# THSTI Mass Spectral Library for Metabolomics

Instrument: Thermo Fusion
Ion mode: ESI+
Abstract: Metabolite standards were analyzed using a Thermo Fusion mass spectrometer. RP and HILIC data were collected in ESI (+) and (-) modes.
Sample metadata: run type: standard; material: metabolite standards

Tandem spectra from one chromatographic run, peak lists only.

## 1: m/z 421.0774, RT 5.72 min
• (204.0368 100)
• (222.0472 38)
• (160.0295 31)
• (142.0186 7)
• (266.0390 5)
• (374.2818 4)
• (74.9515 4)
• (119.1457 4)
• (400.3549 4)
• (84.0612 4)

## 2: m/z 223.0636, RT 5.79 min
• (209.0124 100)
• (215.7916 76)
• (176.8269 70)
• (51.9114 66)

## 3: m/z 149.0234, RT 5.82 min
• (84.9604 100)
• (102.9711 60)
• (120.9810 56)
• (138.9925 6)
• (134.9976 5)
• (116.9868 3)
• (143.9977 3)

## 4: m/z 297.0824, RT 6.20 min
• (283.0324 100)
• (153.9818 24)
• (233.1104 21)
• (264.1220 19)

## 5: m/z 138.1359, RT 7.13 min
• (95.0858 100)
• (81.0706 68)
• (79.0549 21)
• (93.0706 9)
• (90.9481 6)
• (96.0898 4)
• (131.0782 4)
• (55.9696 4)
• (75.1033 4)
• (97.1199 4)

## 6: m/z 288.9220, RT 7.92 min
• (173.5199 100)
• (173.5289 20)
• (90.9773 18)
• (121.4022 6)
• (58.9460 6)
• (148.7164 5)
• (67.4432 5)
• (153.6754 5)
• (56.4841 5)
• (216.3274 5)
• (57.5686 5)
• (136.4479 5)
• (78.9055 5)
• (53.5191 5)
• (63.7774 5)
• (183.2806 5)

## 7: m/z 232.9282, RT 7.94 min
• (84.9603 100)
• (196.0486 32)
• (137.9954 29)
• (140.0641 27)

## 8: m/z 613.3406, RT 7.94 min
• (613.3417 100)
• (344.9201 2)
• (375.9490 2)
• (54.0075 2)
• (180.7799 2)
• (128.8299 2)
• (140.1345 2)

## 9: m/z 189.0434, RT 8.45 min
• (84.9600 100)
• (102.9710 12)
• (76.9200 7)
• (177.0842 6)
• (73.8964 6)
• (125.9250 6)
• (139.0192 6)

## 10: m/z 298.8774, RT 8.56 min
• (130.9395 100)
• (79.1129 23)
• (204.1464 20)
• (63.0322 19)

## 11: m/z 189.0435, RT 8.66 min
• (84.9605 100)
• (153.0284 7)
• (153.0872 7)
• (136.8868 6)
• (111.1271 6)

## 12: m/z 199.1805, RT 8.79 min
• (104.9488 100)
• (181.9890 65)
• (131.1479 62)
• (75.9124 62)
• (89.0162 57)
• (53.9646 52)
• (106.9645 49)
• (63.8935 48)

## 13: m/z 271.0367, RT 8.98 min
• (173.5248 100)
• (128.0538 20)
• (173.5158 13)
• (116.7650 6)
• (181.5333 6)
• (67.1478 6)
• (78.5940 5)
• (106.1746 5)
• (86.3627 5)
• (136.1529 5)
• (82.9504 5)
• (211.3201 5)

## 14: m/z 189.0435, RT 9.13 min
• (84.9599 100)
• (91.0542 5)
• (79.9230 5)
• (51.9387 5)

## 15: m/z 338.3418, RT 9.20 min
• (279.0909 100)
• (297.1011 38)
• (261.0822 6)
• (97.1021 6)
• (251.8824 6)
• (260.8075 5)
• (83.9173 5)
• (97.0661 5)
• (83.0860 5)
• (227.1441 5)
• (149.9910 4)
• (284.2139 4)
• (284.8913 4)
• (194.9648 4)
• (60.9760 4)
• (59.9122 4)

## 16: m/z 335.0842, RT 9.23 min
• (267.0966 100)
• (307.0888 12)
• (135.8604 6)
• (212.9933 6)
• (268.7006 6)
• (172.9784 6)

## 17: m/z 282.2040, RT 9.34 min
• (250.1780 100)
• (134.0976 33)
• (211.1367 5)
• (210.1292 5)
• (114.9614 5)
• (275.0918 5)
• (111.0228 4)
• (121.8317 4)
• (52.9663 4)
• (94.0072 4)

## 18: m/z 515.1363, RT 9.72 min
• (207.0102 100)
• (119.0866 94)
• (225.0228 82)
• (249.0232 63)
• (251.0381 28)
• (261.0219 26)
• (200.9861 24)
• (305.0481 23)
• (246.9911 19)
• (275.0388 18)
• (335.0595 17)
• (247.0431 17)
• (70.0254 15)
• (90.9772 14)
• (406.2452 14)
• (124.0389 13)
• (78.8700 13)

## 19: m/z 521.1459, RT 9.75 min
• (90.9772 100)
• (192.9794 92)
• (188.8061 66)
• (103.9918 66)
• (383.8120 63)
• (306.8473 63)
• (340.9682 62)
• (387.0731 62)
• (98.0658 60)
• (238.7624 58)
• (103.8722 56)
• (472.1699 56)

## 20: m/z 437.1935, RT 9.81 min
• (437.1975 100)
• (303.1210 16)
• (90.9775 2)
• (220.9365 1)
• (304.1245 1)
• (119.1614 1)
• (211.1952 1)
• (302.8471 1)
• (164.0350 1)
• (241.7262 1)
• (55.0691 1)

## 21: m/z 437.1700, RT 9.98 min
• (437.1717 100)
• (303.1228 37)
• (90.9771 19)
• (323.1639 12)
• (264.2932 10)
• (79.9901 10)
• (69.0574 10)
• (74.0677 10)
• (333.3141 9)
• (405.9467 9)
• (239.1262 9)
• (58.0450 9)
• (96.9664 9)
• (199.2088 8)
• (76.0380 8)
• (107.0419 8)
• (130.8813 8)

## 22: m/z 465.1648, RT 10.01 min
• (465.1645 100)
• (90.9774 22)
• (65.8830 6)
• (278.0631 6)
• (64.8964 5)
• (126.9851 5)
• (182.8302 5)

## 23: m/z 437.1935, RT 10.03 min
• (437.1971 100)
• (90.9774 17)
• (303.1225 14)
• (73.9661 11)
• (54.0180 11)
• (166.9160 10)
• (267.1190 10)
• (75.0608 10)
• (105.0606 10)
• (142.9331 9)

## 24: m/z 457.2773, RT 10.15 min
• (457.2784 100)
• (53.0219 6)
• (241.9130 5)
• (89.8784 5)
• (121.9979 5)
• (139.8924 5)

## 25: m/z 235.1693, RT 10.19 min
• (179.1071 100)
• (84.9600 95)
• (235.1715 63)
• (147.0343 12)
• (92.0292 12)
• (83.9950 10)
• (90.9181 10)
• (57.9143 10)

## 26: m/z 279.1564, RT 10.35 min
• (149.0235 100)
• (219.0573 69)
• (158.9280 23)
• (84.9605 17)
• (176.9398 15)
• (201.0480 12)
• (80.9485 11)
• (186.9242 11)
• (204.9348 11)
• (232.9299 9)
• (150.0277 4)
• (214.9191 3)
• (226.2596 3)
• (178.9217 3)
• (237.8264 3)
• (93.1141 3)
• (214.7495 2)

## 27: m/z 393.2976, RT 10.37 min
• (232.9294 100)
• (322.2554 79)
• (90.9773 64)
• (243.2764 55)
• (244.7841 53)
• (275.1428 51)
• (80.0294 50)
• (62.0831 46)

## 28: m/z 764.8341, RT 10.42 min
• (288.9221 100)
• (220.9349 36)
• (90.9774 20)
• (158.9649 6)
• (394.4835 4)
• (226.9521 4)
• (358.1756 4)
• (111.9908 4)
• (551.2307 4)
• (92.0991 3)
• (110.0204 3)
• (366.2603 3)
• (75.8980 3)
• (53.9955 3)
• (185.1380 3)

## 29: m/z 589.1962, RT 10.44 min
• (589.1976 100)
• (90.9772 12)
• (220.9354 6)
• (98.1089 4)
• (81.9652 4)
• (506.7543 4)
• (308.2558 4)
• (409.4986 3)

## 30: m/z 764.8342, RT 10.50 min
• (288.9223 100)
• (220.9349 27)
• (90.9775 20)
• (158.9650 11)
• (90.9746 4)
• (617.1509 4)
• (499.9291 3)
• (754.5947 3)
• (418.8868 3)
• (321.2563 3)

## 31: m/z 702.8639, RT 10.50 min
• (226.9518 100)
• (158.9655 45)
• (90.9775 29)
• (220.9364 7)
• (288.9243 6)
• (263.8621 5)
• (178.8474 5)
• (454.3890 4)
• (161.2021 4)
• (62.0039 4)

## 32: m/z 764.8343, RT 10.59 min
• (288.9222 100)
• (220.9347 34)
• (90.9775 17)
• (158.9650 7)
• (513.9645 5)
• (226.9528 4)
• (256.1044 4)
• (466.7644 3)
• (575.2496 3)
• (111.0270 3)
• (163.8298 3)
• (108.8926 3)
• (211.9216 3)

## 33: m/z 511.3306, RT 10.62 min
• (203.0229 100)
• (343.1795 83)
• (185.0124 30)
• (325.1690 27)
• (221.0335 27)
• (90.9768 9)
• (217.0388 8)
• (361.1904 8)
• (344.1831 7)
• (357.1954 7)

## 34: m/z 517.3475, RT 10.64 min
• (449.3606 100)
• (90.9774 21)
• (450.3694 14)
• (309.2054 6)
• (199.8746 4)
• (158.9652 4)
• (195.8413 4)
• (207.0510 4)
• (96.9611 4)
• (342.9041 4)
• (148.9147 3)
• (359.7127 3)
• (99.9862 3)

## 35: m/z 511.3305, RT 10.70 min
• (203.0229 100)
• (343.1795 85)
• (185.0123 31)
• (221.0335 30)
• (325.1689 23)
• (361.1898 7)
• (217.0384 6)
• (344.1834 6)
• (357.1953 5)
• (90.9769 3)
• (220.9349 3)

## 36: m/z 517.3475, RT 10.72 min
• (449.3606 100)
• (90.9775 17)
• (450.3685 9)
• (309.2054 9)
• (158.9651 5)
• (90.9511 4)
• (125.8705 4)
• (56.0683 4)
• (75.9084 4)
• (235.0571 3)
• (74.0939 3)
• (62.0629 3)
• (209.0324 3)
• (116.0992 3)

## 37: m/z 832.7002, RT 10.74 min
• (360.3240 100)
• (406.3297 55)
• (288.9221 22)
• (361.3282 8)
• (449.3604 7)
• (90.9768 5)
• (407.3329 5)
• (220.9349 4)

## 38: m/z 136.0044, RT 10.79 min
• (84.9605 100)
• (88.9914 69)
• (107.0019 59)
• (102.9712 15)
• (121.0175 7)
• (91.0549 6)
• (125.0121 5)
• (109.0112 3)
• (103.0072 3)
• (74.9710 3)
• (79.9068 3)

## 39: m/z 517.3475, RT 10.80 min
• (449.3608 100)
• (90.9774 28)
• (450.3655 9)
• (156.1745 8)
• (158.9646 7)
• (214.1541 7)
• (271.2075 6)
• (274.8882 6)
• (90.8906 6)
• (168.9284 6)
• (214.2118 6)
• (119.1318 5)

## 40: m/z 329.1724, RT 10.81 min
• (314.2097 100)
• (98.9850 54)
• (263.2693 47)
• (230.8514 44)
• (74.8753 41)
• (181.1733 40)
• (118.1592 39)

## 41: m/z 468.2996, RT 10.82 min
• (394.2995 100)
• (376.2892 65)
• (422.2986 16)
• (90.9774 5)
• (304.3315 4)
• (225.7995 4)
• (269.0788 4)
• (350.1913 3)
• (234.1742 3)
• (51.9767 3)

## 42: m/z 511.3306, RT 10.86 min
• (203.0228 100)
• (343.1791 95)
• (221.0335 33)
• (185.0124 27)
• (325.1713 21)
• (90.9775 20)
• (217.0398 8)
• (361.1919 8)
• (220.9357 5)
• (159.0341 5)
• (259.9456 4)
• (199.8096 4)
• (171.8199 4)
• (357.1982 4)
• (502.2837 4)
• (96.9368 4)
• (129.0465 4)
• (475.3575 4)
• (72.9249 4)
• (81.9317 4)
• (74.0994 3)
• (61.9327 3)
• (110.8590 3)
• (83.0293 3)

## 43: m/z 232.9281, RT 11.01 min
• (173.5188 100)
• (173.5283 48)
• (84.9605 38)
• (82.0425 6)
• (60.9825 6)
• (81.7548 5)
• (67.6532 5)
• (88.4057 5)
• (102.6985 5)
• (71.3119 4)

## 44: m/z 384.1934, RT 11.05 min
• (217.0392 100)
• (95.0862 95)
• (97.1020 92)
• (51.9325 70)
• (213.2538 66)
• (57.9284 59)
• (156.1195 58)
• (250.1584 58)

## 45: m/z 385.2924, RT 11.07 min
• (385.2927 100)
• (217.0395 2)
• (217.1057 1)
• (373.6920 1)
• (188.9600 1)
• (361.0602 1)
• (360.9762 1)
• (55.0408 1)
• (54.9132 1)

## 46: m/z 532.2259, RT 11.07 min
• (358.3083 100)
• (360.3266 27)
• (404.3163 7)
• (450.6613 7)
• (383.3124 6)
• (97.1020 6)
• (281.7868 5)
• (343.1341 5)
• (360.0349 5)
• (280.0187 5)
• (175.1500 5)
• (264.2988 5)
• (97.8814 5)
• (137.8945 4)

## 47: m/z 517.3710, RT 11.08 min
• (517.3717 100)
• (90.9775 4)
• (491.1985 1)
• (449.0697 1)
• (449.3631 1)
• (330.1131 1)
• (139.8297 1)
• (448.1379 1)
• (170.8792 1)
• (108.1130 1)

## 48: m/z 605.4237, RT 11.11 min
• (605.4243 100)
• (343.1310 8)
• (90.9774 2)
• (81.8679 1)
• (240.2340 1)
• (264.3317 1)
• (72.0083 1)
• (76.8922 1)
• (99.9610 1)
• (95.9191 1)

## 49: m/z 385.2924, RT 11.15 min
• (385.2929 100)
• (217.0385 75)
• (235.0493 18)
• (185.0138 10)
• (199.0293 9)
• (375.1721 7)
• (203.0237 6)
• (231.0553 3)
• (267.2903 3)
• (218.0428 2)
• (330.2533 2)
• (149.1452 2)
• (267.2742 2)
• (195.8076 2)
• (196.0905 2)

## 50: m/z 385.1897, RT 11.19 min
• (217.0386 100)
• (235.0494 29)
• (199.0278 20)
• (203.0244 12)
• (185.0133 11)
• (231.0555 6)
• (375.1716 6)
• (97.1020 4)
• (51.0497 4)
• (155.9853 3)
• (141.0236 3)
• (121.1016 3)
• (101.9160 3)
• (144.9614 3)

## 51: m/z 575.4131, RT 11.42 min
• (575.4137 100)
• (63.9343 4)
• (90.9774 1)
• (499.8933 1)
• (273.0019 1)
• (202.1908 1)
• (226.9534 1)
• (125.9646 1)
• (371.0503 1)
• (83.9316 1)
• (105.0919 1)
• (62.9439 1)
• (271.9398 1)
• (55.9857 1)
